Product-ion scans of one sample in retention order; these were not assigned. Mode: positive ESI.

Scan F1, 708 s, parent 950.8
peak,MZ,RA
1,227.0,1569
2,559.4,1290
3,629.4,10000
4,630.4,5879
5,631.4,1700
6,631.4,1510
7,643.4,1803
8,675.4,8843
9,676.4,4458
10,950.8,1936

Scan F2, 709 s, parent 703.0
peak,MZ,RA
1,159.0,5830
2,227.0,10000
3,295.0,1587
4,363.0,4558
5,431.0,8252
6,499.0,2290
7,567.0,2086
8,699.2,2629
9,699.7,2563
10,700.2,1859

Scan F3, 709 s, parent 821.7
peak,MZ,RA
1,114.2,1007
2,227.0,2949
3,413.3,1044
4,497.4,1813
5,753.7,10000
6,754.7,3442
7,775.7,1007
8,776.7,1282
9,819.8,1318
10,821.7,1831

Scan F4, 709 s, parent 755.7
peak,MZ,RA
1,497.4,3689
2,498.4,839
3,695.5,1163
4,696.5,813
5,710.5,2722
6,711.5,8765
7,712.5,6582
8,713.5,1990
9,753.7,10000
10,755.7,1936

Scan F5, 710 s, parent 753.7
peak,MZ,RA
1,497.5,1895
2,498.5,427
3,693.7,496
4,694.7,559
5,709.7,8857
6,710.7,7109
7,711.7,10000
8,712.7,4849
9,713.7,1096
10,753.9,9746

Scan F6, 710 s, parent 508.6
peak,MZ,RA
1,202.2,260
2,256.4,740
3,257.4,339
4,266.4,182
5,284.4,759
6,484.1,197
7,492.8,216
8,506.8,287
9,508.6,235
10,508.8,10000

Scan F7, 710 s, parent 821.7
peak,MZ,RA
1,159.0,1143
2,227.1,1105
3,239.3,1581
4,363.1,1410
5,497.5,1124
6,498.5,1257
7,753.9,10000
8,754.9,3887
9,820.0,1200
10,822.0,1162

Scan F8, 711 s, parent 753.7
peak,MZ,RA
1,313.3,423
2,497.4,3015
3,498.4,931
4,693.5,760
5,709.5,6758
6,710.5,5371
7,711.5,6172
8,712.5,3438
9,713.5,515
10,753.7,10000

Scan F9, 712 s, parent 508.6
peak,MZ,RA
1,256.3,1144
2,257.3,466
3,284.4,220
4,286.4,204
5,371.2,231
6,417.4,208
7,425.8,216
8,439.2,243
9,506.7,416
10,508.7,10000

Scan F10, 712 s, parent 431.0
peak,MZ,RA
1,68.3,698
2,159.0,1675
3,182.3,961
4,184.9,775
5,227.0,10000
6,227.0,713
7,295.0,1442
8,428.4,698
9,428.8,729
10,429.3,760

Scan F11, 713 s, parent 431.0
peak,MZ,RA
1,141.3,588
2,159.0,2791
3,195.3,629
4,226.9,10000
5,228.0,917
6,311.3,602
7,320.9,930
8,428.2,602
9,429.3,1163
10,431.2,971

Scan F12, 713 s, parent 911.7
peak,MZ,RA
1,503.2,3359
2,552.3,4370
3,565.2,7139
4,579.3,10000
5,591.3,2500
6,606.2,3511
7,607.3,5400
8,639.3,9902
9,799.5,2205
10,885.6,4734

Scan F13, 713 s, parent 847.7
peak,MZ,RA
1,226.9,1141
2,503.2,1447
3,504.2,1785
4,523.3,1318
5,565.2,1479
6,566.2,2025
7,779.6,10000
8,780.6,5737
9,781.6,1672
10,801.5,1206

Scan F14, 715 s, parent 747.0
peak,MZ,RA
1,201.0,765
2,430.9,669
3,693.3,872
4,709.4,10000
5,710.4,3345
6,711.4,2964
7,744.6,741
8,744.8,741
9,745.4,776
10,746.8,4670

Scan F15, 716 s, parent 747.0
peak,MZ,RA
1,295.0,887
2,473.0,840
3,494.7,1053
4,653.5,923
5,709.5,10000
6,710.5,2769
7,711.5,1373
8,744.7,923
9,745.0,1017
10,747.0,4368

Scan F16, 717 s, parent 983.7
peak,MZ,RA
1,227.0,1989
2,327.3,1287
3,494.7,1326
4,563.4,1989
5,779.7,10000
6,780.8,5381
7,801.7,2145
8,937.7,3137
9,938.7,1365
10,939.8,1267

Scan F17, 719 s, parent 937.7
peak,MZ,RA
1,537.2,3655
2,538.2,2242
3,613.2,1818
4,629.2,4126
5,654.3,1631
6,659.3,3250
7,660.3,1671
8,933.6,10000
9,934.6,4729
10,937.6,7378

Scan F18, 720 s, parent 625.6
peak,MZ,RA
1,159.0,1044
2,191.1,1064
3,227.0,1337
4,254.3,1148
5,283.3,981
6,521.6,1023
7,622.7,1252
8,625.5,10000
9,625.6,1315
10,625.6,1252

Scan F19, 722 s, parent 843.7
peak,MZ,RA
1,226.9,2791
2,497.3,2219
3,503.2,5229
4,504.2,2219
5,521.3,2417
6,565.2,8086
7,566.2,3406
8,779.6,10000
9,780.6,4702
10,843.5,6880

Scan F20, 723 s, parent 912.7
peak,MZ,RA
1,551.3,4099
2,552.3,6138
3,565.2,5840
4,579.3,10000
5,580.3,4360
6,591.3,9316
7,607.3,8745
8,639.3,8770
9,640.3,2993
10,885.6,3877

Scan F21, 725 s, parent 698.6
peak,MZ,RA
1,159.0,1775
2,218.9,1030
3,227.0,7290
4,353.2,1011
5,362.9,1755
6,430.9,10000
7,465.3,1069
8,566.9,3625
9,698.5,3379
10,699.0,2690

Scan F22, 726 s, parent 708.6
peak,MZ,RA
1,439.2,3057
2,440.2,1755
3,495.3,10000
4,496.3,4832
5,551.3,8955
6,552.3,2072
7,607.4,1893
8,663.5,7773
9,664.5,3669
10,708.5,7930

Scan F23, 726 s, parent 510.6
peak,MZ,RA
1,78.4,778
2,254.3,1143
3,256.3,3179
4,284.3,795
5,410.4,1010
6,508.5,9287
7,509.1,944
8,510.3,1292
9,510.6,10000
10,510.9,795

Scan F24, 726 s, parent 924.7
peak,MZ,RA
1,226.9,2244
2,503.2,2822
3,537.2,10000
4,538.2,2441
5,613.2,5483
6,614.2,2244
7,645.3,3203
8,646.3,2822
9,653.3,2900
10,924.6,5063

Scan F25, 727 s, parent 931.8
peak,MZ,RA
1,503.2,1290
2,565.2,4600
3,566.2,2357
4,566.3,1467
5,593.3,4634
6,594.3,2764
7,607.3,1669
8,653.3,4778
9,654.3,1996
10,931.6,10000

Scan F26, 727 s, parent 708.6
peak,MZ,RA
1,439.2,2915
2,495.3,9771
3,496.3,3013
4,551.3,4875
5,552.3,1486
6,607.4,1504
7,663.5,8931
8,664.5,3523
9,665.5,1302
10,708.5,10000

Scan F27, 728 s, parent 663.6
peak,MZ,RA
1,159.0,1331
2,383.1,2054
3,439.2,2274
4,440.2,1976
5,495.3,6733
6,496.3,2455
7,551.3,1719
8,607.4,2727
9,608.4,1473
10,663.5,10000

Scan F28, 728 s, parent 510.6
peak,MZ,RA
1,201.7,775
2,256.3,1658
3,268.3,829
4,282.3,901
5,284.3,1405
6,362.9,1081
7,508.3,811
8,508.5,10000
9,510.3,955
10,510.6,9404

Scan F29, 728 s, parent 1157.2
peak,MZ,RA
1,159.0,1246
2,227.0,3438
3,362.9,1246
4,430.9,1080
5,494.6,10000
6,495.6,5347
7,496.6,1628
8,498.9,1877
9,685.4,1080
10,1157.0,1312

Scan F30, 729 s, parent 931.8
peak,MZ,RA
1,503.2,967
2,537.2,767
3,565.2,2471
4,566.2,994
5,593.3,2725
6,594.3,978
7,607.3,977
8,653.3,2517
9,654.3,1282
10,931.6,10000

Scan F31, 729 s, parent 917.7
peak,MZ,RA
1,531.2,3130
2,552.3,2344
3,565.2,2603
4,579.3,5444
5,580.3,3140
6,591.3,5513
7,607.3,2214
8,639.3,3367
9,915.6,4404
10,917.6,10000

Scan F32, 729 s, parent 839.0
peak,MZ,RA
1,159.0,1895
2,173.1,3633
3,226.9,10000
4,430.9,2551
5,503.2,1031
6,521.3,1688
7,565.2,1804
8,566.9,2191
9,634.9,1185
10,685.4,1018

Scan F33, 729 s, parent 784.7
peak,MZ,RA
1,118.1,2241
2,122.1,10000
3,123.1,3491
4,124.1,2205
5,159.0,1049
6,227.0,2194
7,663.5,1311
8,685.4,2289
9,686.4,1919
10,784.5,1240

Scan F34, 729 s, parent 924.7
peak,MZ,RA
1,261.1,1974
2,263.1,4128
3,537.2,10000
4,538.2,3247
5,565.3,2756
6,613.2,6934
7,645.3,4062
8,685.4,2512
9,922.0,6523
10,924.6,4780

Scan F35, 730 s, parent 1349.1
peak,MZ,RA
1,159.0,399
2,430.9,412
3,498.9,444
4,566.9,425
5,685.4,10000
6,685.6,399
7,686.4,6411
8,687.4,1816
9,688.4,412
10,1348.9,1372

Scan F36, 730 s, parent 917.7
peak,MZ,RA
1,537.2,3535
2,579.3,3108
3,580.3,3289
4,591.3,7329
5,592.3,4741
6,607.3,3840
7,637.3,3469
8,639.3,5723
9,915.6,6294
10,917.6,10000

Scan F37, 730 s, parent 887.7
peak,MZ,RA
1,159.0,2588
2,226.9,4285
3,548.2,2428
4,591.3,3840
5,592.3,2047
6,608.3,2634
7,609.3,7192
8,610.3,4412
9,611.3,7129
10,887.6,10000

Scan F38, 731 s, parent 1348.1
peak,MZ,RA
1,472.9,311
2,566.9,697
3,643.1,331
4,685.4,10000
5,686.4,4446
6,687.4,1604
7,688.5,690
8,745.8,311
9,820.7,372
10,1347.9,1259

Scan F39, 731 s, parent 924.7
peak,MZ,RA
1,263.1,3276
2,264.1,1332
3,537.2,10000
4,538.2,3130
5,565.2,1744
6,613.2,3257
7,614.2,1606
8,645.3,3416
9,922.0,1289
10,924.6,3267

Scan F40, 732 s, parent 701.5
peak,MZ,RA
1,159.0,3801
2,226.9,6855
3,362.9,2097
4,430.9,9399
5,498.9,1686
6,685.4,1273
7,698.5,3745
8,699.0,1704
9,699.5,1349
10,701.4,10000

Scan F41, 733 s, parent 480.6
peak,MZ,RA
1,229.2,682
2,256.3,2233
3,284.3,803
4,298.3,424
5,314.7,461
6,327.3,415
7,422.3,397
8,437.0,397
9,464.5,434
10,480.5,10000

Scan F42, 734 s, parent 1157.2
peak,MZ,RA
1,227.0,1399
2,362.9,972
3,494.6,10000
4,495.6,5728
5,496.6,1101
6,498.9,1062
7,617.4,725
8,702.9,907
9,1154.8,842
10,1157.0,881

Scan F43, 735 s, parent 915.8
peak,MZ,RA
1,531.2,2561
2,552.3,1990
3,559.2,2314
4,577.3,2725
5,579.3,2942
6,591.3,10000
7,592.3,3289
8,637.3,3079
9,639.3,3379
10,915.6,7656

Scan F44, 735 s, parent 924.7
peak,MZ,RA
1,537.2,10000
2,538.2,3640
3,539.2,852
4,565.2,724
5,613.2,3625
6,614.2,1858
7,615.2,685
8,645.3,3516
9,646.3,1976
10,924.6,6011

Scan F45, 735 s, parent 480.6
peak,MZ,RA
1,101.8,493
2,139.1,493
3,228.2,722
4,256.3,649
5,256.3,439
6,266.0,457
7,284.3,484
8,477.5,421
9,478.4,421
10,480.5,10000

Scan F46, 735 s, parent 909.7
peak,MZ,RA
1,227.0,3218
2,531.2,2769
3,537.2,2051
4,559.2,2379
5,577.3,1454
6,581.2,1842
7,591.3,10000
8,631.3,2673
9,637.3,3174
10,909.6,4136

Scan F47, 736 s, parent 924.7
peak,MZ,RA
1,537.2,10000
2,538.2,3264
3,539.2,759
4,613.2,3176
5,614.2,1362
6,615.2,334
7,645.3,2837
8,646.3,1694
9,647.3,456
10,924.6,4150

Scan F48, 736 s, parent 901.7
peak,MZ,RA
1,227.0,2386
2,531.2,2915
3,559.2,1859
4,563.3,2915
5,564.3,2112
6,591.3,8960
7,592.3,3813
8,623.3,4456
9,624.3,2183
10,901.6,10000

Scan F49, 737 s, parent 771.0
peak,MZ,RA
1,159.0,3167
2,227.0,10000
3,362.9,4768
4,430.9,7437
5,498.9,6675
6,499.9,2722
7,566.9,5835
8,634.9,2776
9,767.6,2367
10,768.6,1726

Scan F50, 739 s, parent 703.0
peak,MZ,RA
1,159.0,2092
2,226.9,7437
3,362.9,6841
4,430.9,10000
5,498.9,2954
6,566.9,1885
7,634.9,1379
8,699.0,1426
9,699.5,1621
10,701.4,2839

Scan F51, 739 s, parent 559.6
peak,MZ,RA
1,111.1,898
2,254.0,957
3,324.3,977
4,336.9,957
5,354.9,977
6,493.1,918
7,556.6,996
8,557.1,1250
9,559.4,1484
10,559.5,10000

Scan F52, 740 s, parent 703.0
peak,MZ,RA
1,159.0,1810
2,227.0,6147
3,362.9,3152
4,430.9,10000
5,431.9,1466
6,432.9,804
7,498.9,1840
8,566.9,2136
9,699.0,814
10,701.4,1417

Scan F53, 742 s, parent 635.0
peak,MZ,RA
1,159.0,3328
2,227.0,9360
3,362.9,7266
4,363.9,2010
5,430.9,10000
6,431.9,1567
7,498.9,1567
8,499.9,1179
9,566.9,1096
10,633.4,1137

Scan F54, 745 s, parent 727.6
peak,MZ,RA
1,227.0,1163
2,320.9,1121
3,362.9,1305
4,685.4,10000
5,685.7,780
6,686.4,7261
7,687.4,2568
8,727.5,2554
9,727.5,2042
10,728.0,3474

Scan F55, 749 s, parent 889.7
peak,MZ,RA
1,226.9,2661
2,550.2,1593
3,591.3,3169
4,608.3,2017
5,609.3,4407
6,610.3,6187
7,611.3,5781
8,612.3,2949
9,887.6,6626
10,889.6,10000

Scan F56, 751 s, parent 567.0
peak,MZ,RA
1,140.1,964
2,159.0,4509
3,227.0,10000
4,268.3,945
5,295.0,2927
6,363.0,7202
7,431.0,6509
8,432.0,1036
9,566.7,1691
10,566.7,1891

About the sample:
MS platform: maXis
This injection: run type: blank; method: LC-ESI-qToF MS/MS, maXis
Study: Cyanobacteria
MassIVE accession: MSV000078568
